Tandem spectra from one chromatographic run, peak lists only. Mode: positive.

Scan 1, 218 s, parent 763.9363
70.029	5
183.127	18
211.125	18
263.124	28
264.126	5
308.184	5
360.183	100
361.186	23
382.166	4
707.393	38
707.894	35
708.395	18
708.895	6
763.935	19

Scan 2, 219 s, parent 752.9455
70.029	2
195.092	3
197.108	3
211.125	3
263.124	36
264.127	6
308.185	3
360.183	100
361.186	24
362.189	4
459.255	3
537.301	2
638.352	4
751.438	5

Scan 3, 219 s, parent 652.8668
116.042	37
169.111	52
227.085	25
310.128	39
342.171	47
381.205	58
409.201	100
410.204	27
455.261	47
480.277	23
508.273	72
509.276	24
583.323	73
584.326	27

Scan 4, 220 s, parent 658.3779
70.029	11
120.052	11
169.111	8
183.128	8
211.125	9
217.114	9
245.097	100
246.101	11
342.171	23
427.263	8
455.260	18
472.287	10
583.324	37
584.325	14

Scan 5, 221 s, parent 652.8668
116.042	48
169.111	64
226.101	25
227.085	30
245.100	36
310.128	46
342.171	51
381.205	59
409.201	100
410.205	27
455.261	51
508.274	65
583.322	71
584.324	30

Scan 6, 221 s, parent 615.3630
70.029	38
86.063	34
116.041	96
120.052	51
183.127	40
211.124	41
226.100	38
227.085	51
245.112	48
342.171	100
427.264	43
455.260	71
583.325	72
584.323	33

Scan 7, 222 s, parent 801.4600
70.029	14
169.111	82
183.127	37
197.108	20
211.125	35
338.125	51
342.228	67
343.232	14
409.202	61
410.205	14
437.197	100
438.201	28
550.285	31
607.307	17

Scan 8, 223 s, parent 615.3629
70.030	34
86.063	34
116.042	86
120.052	50
183.127	29
211.126	33
226.101	29
227.085	41
245.113	38
342.171	100
427.264	36
455.260	63
472.285	31
583.325	71

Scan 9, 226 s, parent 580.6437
70.029	44
84.011	18
86.063	71
118.057	33
167.057	22
169.110	100
195.056	19
197.108	21
213.069	20
231.152	38
263.124	26
338.125	20
424.207	30
500.281	22

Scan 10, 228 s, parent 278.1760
91.022	47
105.039	52
117.041	66
155.061	41
178.055	29
179.063	37
191.065	100
192.070	26
203.066	36
204.073	35
205.081	53
218.090	67
233.115	70
278.176	29

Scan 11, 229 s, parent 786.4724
70.029	28
86.063	51
183.127	48
211.125	45
231.153	100
280.151	22
324.216	26
393.243	40
421.237	34
441.301	50
478.262	36
566.317	23
566.817	20
615.344	20

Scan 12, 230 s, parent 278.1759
91.022	46
105.039	51
117.041	65
155.061	36
178.056	31
179.063	38
191.065	100
192.070	27
203.066	32
204.073	34
205.081	52
218.090	69
233.115	68
278.176	29

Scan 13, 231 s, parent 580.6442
70.029	53
86.064	45
110.042	24
120.052	28
129.076	38
167.058	20
169.111	77
197.108	26
226.137	25
229.138	31
231.154	20
239.123	20
263.123	100
424.203	20

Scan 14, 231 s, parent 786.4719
70.029	50
86.064	81
120.051	40
171.054	44
183.126	58
189.067	84
211.124	67
231.153	100
263.122	41
360.182	53
393.241	42
441.303	52
478.258	43
782.897	39

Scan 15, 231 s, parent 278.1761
91.021	48
105.039	57
117.041	69
129.043	21
155.061	38
178.056	27
179.063	36
191.064	100
192.070	26
203.065	31
204.073	31
205.081	57
218.090	59
233.114	62

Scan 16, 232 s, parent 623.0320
189.066	7
229.137	8
331.942	12
351.952	8
393.963	23
413.970	13
415.965	14
455.981	20
475.988	23
477.985	38
540.004	100
541.007	10
558.015	30
623.032	84

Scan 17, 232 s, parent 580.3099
70.029	34
86.063	41
110.041	37
115.057	19
120.052	28
129.074	24
136.049	19
169.110	56
197.107	24
226.136	27
229.138	19
231.153	16
263.123	100
326.157	24

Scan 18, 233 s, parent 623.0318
289.929	7
331.943	11
351.951	9
393.964	23
413.970	15
415.966	15
455.982	20
457.978	6
475.990	24
477.985	37
540.004	100
541.006	9
558.015	34
623.032	80

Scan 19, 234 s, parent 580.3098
70.028	43
86.063	39
110.041	28
118.056	17
120.052	25
127.059	21
129.075	32
155.060	16
169.111	57
197.109	16
226.138	25
263.124	100
264.128	16
266.147	21

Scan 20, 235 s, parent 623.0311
289.929	9
331.943	13
351.950	10
393.963	25
413.970	15
415.966	14
455.981	21
457.979	7
475.988	26
477.985	39
540.004	100
541.005	8
558.015	34
623.031	79

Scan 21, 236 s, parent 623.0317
289.930	7
331.943	13
351.950	9
393.963	24
413.970	16
415.965	14
455.982	22
457.980	7
475.988	23
477.985	38
540.004	100
541.006	9
558.015	33
623.032	83

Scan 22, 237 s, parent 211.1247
70.030	58
72.007	16
86.063	24
98.028	82
114.061	21
122.994	9
127.057	12
138.102	90
153.038	10
154.049	100
155.130	24
183.127	39
194.096	12
211.125	67

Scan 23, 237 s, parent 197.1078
70.029	37
92.987	11
98.028	50
98.944	12
100.045	12
124.085	45
141.111	13
153.040	31
154.049	100
155.005	9
155.053	13
169.111	29
195.091	10
197.107	48

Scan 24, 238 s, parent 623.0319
189.066	7
289.931	8
331.943	13
351.950	10
393.962	23
413.970	15
415.965	14
455.982	20
475.989	22
477.984	40
540.004	100
541.004	9
558.015	34
623.031	86

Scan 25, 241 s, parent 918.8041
86.063	24
120.052	23
130.023	20
147.051	38
187.050	26
201.104	48
204.078	38
212.084	29
229.102	22
269.109	19
397.176	23
398.160	90
415.186	100
416.190	26

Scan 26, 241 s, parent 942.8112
86.063	20
130.022	22
147.051	42
201.103	34
212.085	29
229.103	18
258.092	43
276.104	22
292.117	17
341.136	38
441.299	19
470.185	30
487.212	100
488.215	24

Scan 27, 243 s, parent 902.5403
120.053	6
171.054	13
171.091	6
228.116	8
279.156	12
313.211	11
318.134	14
319.137	6
341.207	22
426.302	19
449.234	100
450.238	25
454.296	10
902.540	27

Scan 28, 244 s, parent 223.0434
73.010	5
98.943	5
130.974	16
169.012	10
190.980	73
191.980	10
192.980	10
196.953	7
197.957	5
207.013	86
208.010	5
208.993	100
209.993	22
210.992	12

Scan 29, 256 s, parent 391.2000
84.048	3
98.947	4
120.054	5
129.073	5
130.976	4
148.986	3
197.107	3
217.089	3
222.093	3
389.212	11
391.200	100

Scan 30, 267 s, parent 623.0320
289.931	8
331.942	13
351.949	9
393.963	23
413.969	16
415.965	14
455.982	21
457.979	8
475.989	24
477.984	39
540.004	100
541.005	8
558.014	32
623.031	80

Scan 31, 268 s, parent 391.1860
154.993	8
195.063	6
211.060	34
212.062	6
227.055	10
318.117	15
335.121	24
336.123	6
359.158	50
360.162	17
374.183	95
375.186	31
376.184	6
391.186	100

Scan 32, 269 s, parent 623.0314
289.930	7
331.943	14
351.951	10
353.946	6
393.962	24
413.970	16
415.966	14
455.982	21
475.989	26
477.985	39
540.004	100
541.005	10
558.016	34
623.031	79

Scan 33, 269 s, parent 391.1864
154.993	5
181.047	4
211.060	28
227.057	8
303.093	4
318.118	11
335.119	23
359.157	43
360.161	12
361.155	4
374.181	84
375.185	19
376.184	9
391.184	100

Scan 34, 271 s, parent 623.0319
289.929	7
331.943	13
351.951	9
393.963	24
413.970	16
415.966	13
455.982	21
457.978	7
475.990	24
477.985	39
540.004	100
541.006	8
558.014	32
623.031	81

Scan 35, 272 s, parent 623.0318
289.930	8
331.943	13
351.951	10
393.962	25
413.970	16
415.965	13
455.982	22
457.978	7
475.989	23
477.984	40
540.004	100
541.006	7
558.014	33
623.032	81

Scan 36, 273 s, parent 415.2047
91.021	4
107.056	12
117.042	3
119.057	100
120.060	12
135.054	13
136.056	2

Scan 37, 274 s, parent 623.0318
289.932	5
331.942	13
351.950	9
393.963	24
413.970	16
415.966	15
455.982	19
457.978	6
475.989	23
477.984	39
540.004	100
541.006	8
558.015	29
623.031	78

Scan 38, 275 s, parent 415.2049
84.047	2
91.021	4
105.038	3
107.055	13
108.058	3
117.041	3
119.057	100
120.059	13
130.975	3
133.039	4
135.054	15
136.057	3
247.033	2

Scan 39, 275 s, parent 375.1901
154.991	5
179.031	10
195.063	5
211.059	20
287.097	4
302.121	7
319.125	10
343.163	71
344.166	21
345.164	4
358.186	100
359.190	28
360.187	6
375.190	91

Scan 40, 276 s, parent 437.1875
70.029	3
84.046	2
110.041	4
129.075	5
130.972	2
303.104	3
358.187	3
375.189	8
397.173	52
398.172	16
399.169	3
415.184	14
416.184	3
437.187	100

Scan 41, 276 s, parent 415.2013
71.034	3
84.047	4
91.022	3
104.032	3
107.056	13
119.057	100
120.060	16
129.075	5
130.973	5
135.054	12
142.010	3
148.989	5
155.058	4
167.000	6

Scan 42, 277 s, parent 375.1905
154.992	6
179.031	11
195.063	6
211.060	19
287.097	3
302.120	8
319.124	12
343.163	69
344.166	20
345.162	4
358.187	100
359.190	28
360.187	6
375.190	97

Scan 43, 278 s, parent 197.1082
70.029	60
72.045	12
95.017	31
98.028	23
98.943	8
100.044	7
121.000	11
124.084	56
141.113	18
150.945	6
153.039	15
154.049	100
169.110	24
197.107	36

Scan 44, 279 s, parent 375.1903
154.991	5
179.030	13
195.063	6
211.060	17
287.098	4
302.120	8
319.124	10
343.162	83
344.166	22
345.163	4
358.187	100
359.189	25
360.186	6
375.190	86

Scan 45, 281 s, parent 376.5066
129.073	9
130.974	68
148.988	26
167.000	14
211.060	29
223.029	40
297.158	14
301.212	8
318.225	14
319.126	13
333.188	8
343.165	35
358.188	100
359.192	22

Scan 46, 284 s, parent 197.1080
70.029	44
72.045	25
91.021	19
98.029	48
98.944	10
105.002	29
119.021	25
124.084	38
141.112	13
153.042	24
154.049	100
155.054	13
169.110	29
197.107	34

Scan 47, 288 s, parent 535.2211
70.030	14
120.052	11
129.077	14
130.974	16
136.052	14
169.110	11
226.138	13
263.122	12
405.155	21
423.166	18
443.172	28
461.182	100
462.185	27
479.196	31

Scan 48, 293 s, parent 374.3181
71.049	3
86.027	3
130.974	14
142.977	2
148.987	12
167.001	4
184.966	4
223.028	5
255.215	100
256.221	24
315.140	2
316.149	2
374.314	4

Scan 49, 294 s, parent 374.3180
112.962	6
130.975	15
148.988	16
166.997	7
223.028	9
255.216	100
256.219	23
281.128	4
312.175	4
315.157	3
318.240	3

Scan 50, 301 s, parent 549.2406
129.078	8
130.975	12
211.125	11
229.138	15
419.170	24
437.183	23
457.190	35
475.199	100
476.202	37
477.200	12
493.210	25
494.216	12
547.205	11
547.356	8

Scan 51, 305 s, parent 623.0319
289.930	8
331.943	13
351.950	10
393.963	24
413.970	16
415.965	13
455.983	20
457.977	6
475.989	24
477.985	39
540.004	100
541.006	10
558.015	33
623.031	77

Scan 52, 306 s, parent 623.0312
289.930	7
331.943	15
351.950	9
393.962	25
413.971	16
415.966	15
455.981	22
457.980	6
475.989	24
477.985	38
540.003	100
541.006	8
558.014	32
623.031	75

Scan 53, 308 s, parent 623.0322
289.929	7
331.942	12
351.950	9
393.962	25
413.969	16
415.965	15
455.981	19
457.977	7
475.989	21
477.984	34
540.004	100
541.008	8
558.015	31
623.031	76

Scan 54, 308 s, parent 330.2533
71.049	6
81.036	8
85.067	9
88.006	21
93.036	7
95.053	20
106.019	100
109.071	11
120.035	6
123.089	7
238.238	6
266.232	6
312.241	7
313.227	7

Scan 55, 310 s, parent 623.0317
289.930	8
331.943	15
351.951	11
393.963	25
413.970	15
415.966	15
455.982	22
457.979	7
475.989	28
477.985	40
540.004	100
541.006	10
558.015	32
623.033	76

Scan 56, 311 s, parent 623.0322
289.929	8
331.943	15
351.950	11
393.963	24
413.971	17
415.965	12
455.982	22
457.979	7
475.989	25
477.984	40
540.004	100
541.005	10
558.015	34
623.031	72

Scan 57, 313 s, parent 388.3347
81.036	4
88.043	6
114.063	6
130.972	5
132.075	69
133.079	6
148.988	5
150.092	3
176.982	3
283.249	100
284.252	20
388.335	15

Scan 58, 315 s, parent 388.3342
114.063	8
130.975	6
132.075	100
150.087	7
283.249	93
284.254	19
388.333	6

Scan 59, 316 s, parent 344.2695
74.025	43
81.037	7
84.011	5
95.054	23
102.024	88
109.071	6
120.037	100
121.042	6
123.088	12
148.987	5
170.991	5
211.124	5
280.252	5
326.260	6

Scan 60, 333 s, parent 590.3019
244.070	5
245.110	3
311.282	100
312.286	24
313.284	3
314.298	2
510.339	4
547.286	5
558.011	3
559.020	2

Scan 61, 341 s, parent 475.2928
147.092	2
251.031	100
252.035	18
253.038	2
269.043	2
307.097	80
308.100	18
363.163	53
364.167	17
419.225	3

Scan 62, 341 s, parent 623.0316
289.930	7
331.943	14
351.950	9
393.963	28
413.970	15
415.966	14
455.983	21
457.979	7
475.989	25
477.985	38
540.004	100
541.007	9
558.015	39
623.032	83

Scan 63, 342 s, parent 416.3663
88.042	5
114.063	8
132.075	80
133.078	3
150.088	10
251.033	13
297.268	3
307.097	4
311.281	100
312.285	32
313.289	3
416.367	18

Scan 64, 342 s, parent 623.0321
289.929	9
331.943	15
351.950	9
393.963	27
413.971	16
415.967	14
455.983	24
457.979	8
475.989	29
477.986	38
540.004	100
541.008	10
558.015	32
623.032	69

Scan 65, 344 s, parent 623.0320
289.930	7
331.943	13
351.951	9
393.964	21
413.970	14
415.965	14
455.982	17
457.978	7
475.988	20
477.985	38
540.004	100
541.007	8
558.015	32
623.032	77

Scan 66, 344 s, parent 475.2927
147.090	5
174.993	3
251.031	99
252.034	17
307.097	100
308.103	19
309.103	3
363.164	68
364.166	14
365.171	2
419.227	3

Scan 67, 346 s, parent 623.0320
289.930	6
331.943	13
351.950	8
393.962	22
413.970	14
415.965	13
455.983	22
457.978	6
475.990	21
477.984	36
540.004	100
541.005	9
558.015	31
623.032	80

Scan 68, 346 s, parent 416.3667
88.042	7
114.062	7
132.075	78
133.081	5
251.031	6
311.283	100
312.287	31
313.293	5
414.277	4
416.367	14

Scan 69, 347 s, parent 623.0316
289.930	8
331.944	14
351.951	11
393.962	25
413.969	14
415.965	15
455.982	22
457.978	7
475.989	23
477.985	41
540.004	100
541.007	10
558.015	35
623.032	78

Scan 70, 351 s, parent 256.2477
74.024	2
84.047	2
88.042	10
95.055	2
97.070	2
102.059	9
116.075	2
130.094	2
130.975	1
144.110	2
158.132	1
214.198	2
256.248	100

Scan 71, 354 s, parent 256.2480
88.043	17
102.060	12
116.077	4
130.096	7
256.247	100

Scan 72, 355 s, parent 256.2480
69.034	3
85.067	2
88.043	13
95.051	2
102.060	9
116.078	7
120.055	2
144.110	4
186.163	2
214.196	2
256.247	100

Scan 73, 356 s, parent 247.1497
70.029	6
98.029	11
103.023	7
120.053	35
124.058	100
125.061	7
148.061	23
153.040	6
154.049	21
165.090	8
174.107	6

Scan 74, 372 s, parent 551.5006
123.090	10
223.046	76
224.045	13
225.026	64
266.984	13
281.038	15
284.996	67
299.047	63
300.049	16
355.060	100
356.062	27
359.017	11
371.089	12
551.501	16

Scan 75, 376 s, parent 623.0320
289.929	7
331.944	14
351.951	10
393.963	27
413.970	16
415.965	13
455.982	21
457.979	7
475.989	26
477.985	41
540.003	100
541.007	9
558.015	35
623.032	79

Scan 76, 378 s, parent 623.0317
289.929	6
331.943	12
351.951	10
393.962	23
413.971	14
415.965	13
455.982	20
457.978	6
475.989	23
477.985	39
540.003	100
541.006	7
558.015	32
623.031	71

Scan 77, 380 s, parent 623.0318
289.929	9
290.914	7
331.943	16
351.951	11
393.963	23
413.970	13
415.965	15
455.983	21
475.989	22
477.985	38
540.004	100
541.005	8
558.015	33
623.033	74

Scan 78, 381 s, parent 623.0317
289.930	8
331.944	13
351.951	9
393.964	24
413.970	16
415.966	14
455.983	20
457.977	6
475.990	23
477.985	41
540.004	100
541.007	10
558.016	33
623.032	75

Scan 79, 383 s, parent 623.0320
269.922	6
289.929	7
331.943	15
351.951	10
393.963	24
413.970	15
415.966	17
455.983	21
475.989	22
477.984	39
540.004	100
541.005	8
558.016	32
623.032	70

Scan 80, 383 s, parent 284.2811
83.052	2
88.043	11
93.038	3
97.039	2
97.069	4
102.061	10
107.056	3
116.078	3
144.112	3
172.149	2
284.281	100

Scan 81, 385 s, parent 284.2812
83.050	5
88.042	10
102.062	10
107.055	6
284.280	100

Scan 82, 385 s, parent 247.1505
83.025	5
107.029	10
120.052	14
121.056	4
124.059	100
125.066	4
148.061	18
153.042	4
154.049	11
165.090	4

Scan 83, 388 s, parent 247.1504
98.026	5
103.022	4
107.029	5
120.051	14
124.058	100
125.061	4
148.061	20
154.049	3
165.090	10
189.092	4

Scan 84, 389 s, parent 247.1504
70.029	4
83.025	5
103.024	3
107.030	12
120.051	11
124.059	100
125.062	4
148.061	24
154.048	7
165.091	8
189.092	3

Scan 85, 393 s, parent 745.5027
194.982	100
195.988	4
196.989	3
263.124	3
551.500	14
552.503	6
553.512	3
573.483	3
574.484	3
745.505	15

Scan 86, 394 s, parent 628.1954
223.045	60
224.045	13
225.025	34
266.984	14
281.039	20
284.996	48
285.998	14
299.051	54
355.060	100
356.061	38
357.059	15
359.020	33
360.020	12
371.092	19

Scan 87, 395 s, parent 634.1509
223.045	7
225.042	7
227.025	7
268.981	7
284.997	10
286.994	10
299.048	6
355.060	7
356.063	7
357.057	15
358.060	15
359.058	10
361.016	7
634.150	100

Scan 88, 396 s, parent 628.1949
223.046	47
225.027	31
266.984	11
281.039	16
284.997	42
285.997	17
286.993	11
299.050	62
300.049	14
355.060	100
356.060	40
357.058	20
359.018	23
371.091	16

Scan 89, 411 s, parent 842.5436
144.040	2
162.052	32
163.056	3
285.229	6
299.245	7
509.453	100
510.456	37
511.458	7
842.541	4

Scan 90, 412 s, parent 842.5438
111.088	2
162.052	38
163.055	3
285.229	6
299.245	7
509.453	100
510.457	36
511.460	6
842.541	3

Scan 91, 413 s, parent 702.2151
223.045	53
225.025	20
281.035	18
284.998	38
299.049	56
301.050	16
341.008	19
355.060	100
356.059	48
357.059	31
359.016	44
360.021	25
371.093	28
429.080	32

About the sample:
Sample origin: Bacillus sp.
MS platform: impact HD
Preparation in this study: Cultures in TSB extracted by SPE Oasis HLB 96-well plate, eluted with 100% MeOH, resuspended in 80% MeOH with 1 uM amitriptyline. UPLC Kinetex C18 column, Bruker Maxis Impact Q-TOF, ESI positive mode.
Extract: SPE HLB, 100% MeOH elution
Medium: TSB
Material: culture extract of skin isolate
Setting: human skin isolate
Title: Human Skin Microbiome Isolates
